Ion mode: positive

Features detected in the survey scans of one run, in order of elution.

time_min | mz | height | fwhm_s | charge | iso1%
28.05 | 186.956 | 6.7e5 | 28 | - | -
28.05 | 242.248 | 6.6e5 | 13 | - | -
28.05 | 241.206 | 5.4e5 | 25 | - | -
28.05 | 503.335 | 3.7e5 | 13 | - | -
28.05 | 160.805 | 3.4e5 | 32 | - | -
28.05 | 528.438 | 3.1e5 | 16 | - | -
28.05 | 482.390 | 2.7e5 | 13 | - | -
28.05 | 169.977 | 2.6e5 | 88 | - | -
28.05 | 154.990 | 2.5e5 | 63 | - | -
28.05 | 182.190 | 2.2e5 | 57 | - | -
28.05 | 215.164 | 2.0e5 | 120 | - | -
28.05 | 196.017 | 1.7e5 | 32 | - | -
28.10 | 145.440 | 1.2e6 | 35 | - | -
28.10 | 309.204 | 5.9e5 | 22 | - | -
28.10 | 459.308 | 3.7e5 | 44 | - | -
28.10 | 146.129 | 3.0e5 | 22 | - | -
28.10 | 241.202 | 2.8e5 | 35 | - | -
28.10 | 188.054 | 2.6e5 | 35 | - | -
28.10 | 221.670 | 2.4e5 | 19 | - | -
28.10 | 141.983 | 1.6e5 | 19 | - | -
28.16 | 473.225 | 1.1e6 | 82 | 1 | 33
28.16 | 314.269 | 7.5e5 | 13 | - | -
28.16 | 219.193 | 5.2e5 | 25 | - | -
28.16 | 297.242 | 5.0e5 | 13 | - | -
28.16 | 466.410 | 3.6e5 | 22 | - | -
28.16 | 641.484 | 3.1e5 | 44 | - | -
28.16 | 181.014 | 3.1e5 | 57 | - | -
28.16 | 336.326 | 2.8e5 | 13 | - | -
28.16 | 402.770 | 2.7e5 | 41 | - | -
28.16 | 219.189 | 2.6e5 | 41 | - | -
28.16 | 199.657 | 2.1e5 | 13 | - | -
28.16 | 241.180 | 2.1e5 | 28 | - | -
28.16 | 203.971 | 1.9e5 | 38 | - | -
28.21 | 229.141 | 1.2e6 | 19 | - | -
28.21 | 241.216 | 1.1e6 | 47 | - | -
28.21 | 184.986 | 1.0e6 | 47 | - | -
28.21 | 300.290 | 7.3e5 | 32 | - | -
28.21 | 207.159 | 7.0e5 | 107 | - | -
28.21 | 434.275 | 5.7e5 | 38 | - | -
28.21 | 663.466 | 5.2e5 | 50 | - | -
